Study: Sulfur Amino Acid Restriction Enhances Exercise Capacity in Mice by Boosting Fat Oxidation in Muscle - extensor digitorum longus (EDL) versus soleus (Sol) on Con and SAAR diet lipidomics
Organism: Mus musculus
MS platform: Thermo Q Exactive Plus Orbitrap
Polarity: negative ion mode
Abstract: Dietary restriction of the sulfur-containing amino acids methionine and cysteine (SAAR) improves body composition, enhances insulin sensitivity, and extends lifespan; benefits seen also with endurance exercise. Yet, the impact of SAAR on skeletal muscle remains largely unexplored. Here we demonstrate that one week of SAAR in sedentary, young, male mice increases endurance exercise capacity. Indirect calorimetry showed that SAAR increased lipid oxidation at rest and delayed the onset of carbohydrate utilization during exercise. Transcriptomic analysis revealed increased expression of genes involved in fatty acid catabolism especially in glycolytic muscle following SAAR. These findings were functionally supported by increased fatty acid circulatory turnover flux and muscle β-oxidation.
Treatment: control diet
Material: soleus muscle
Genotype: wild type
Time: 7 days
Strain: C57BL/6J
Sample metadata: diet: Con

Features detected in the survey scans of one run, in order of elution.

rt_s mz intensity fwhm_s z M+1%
599 740.305 1.8e5 7 - -
599 522.070 1.6e5 13 - -
599 786.639 1.4e5 7 - -
599 837.626 1.3e5 7 - -
599 401.143 1.1e5 13 - -
599 930.567 1.0e5 55 - -
601 725.641 6.0e5 8 1 54
601 793.629 3.7e5 8 1 61
601 811.587 2.5e5 15 1 58
601 485.348 2.3e5 10 - -
601 842.477 1.9e5 11 - -
601 495.405 1.5e5 21 - -
601 441.212 1.2e5 18 - -
601 471.348 1.1e5 14 - -
601 427.166 1.0e5 8 - -
601 283.207 1.0e5 10 - -
601 962.572 1.0e5 14 - -
601 331.227 1.0e5 11 - -
602 683.595 4.8e5 11 1 44
602 686.569 3.3e5 12 1 45
602 679.632 1.9e5 8 - -
602 385.169 1.5e5 10 - -
602 707.427 1.5e5 14 - -
602 253.254 1.3e5 13 - -
602 424.124 1.1e5 7 - -
602 480.414 1.0e5 24 - -
603 699.600 7.3e5 14 1 59
603 393.337 4.9e5 10 1 41
603 806.607 3.8e5 15 - -
603 659.550 3.2e5 11 1 56
603 677.985 1.2e5 50 - -
603 783.557 1.1e5 14 1 43
603 236.971 1.0e5 7 - -
605 813.597 9.2e5 14 1 54
605 953.829 6.2e5 11 1 61
605 831.556 5.3e5 14 1 58
605 857.593 4.4e5 14 1 52
605 758.957 3.4e5 11 1 52
605 965.759 3.3e5 12 1 61
605 775.620 3.1e5 15 1 48
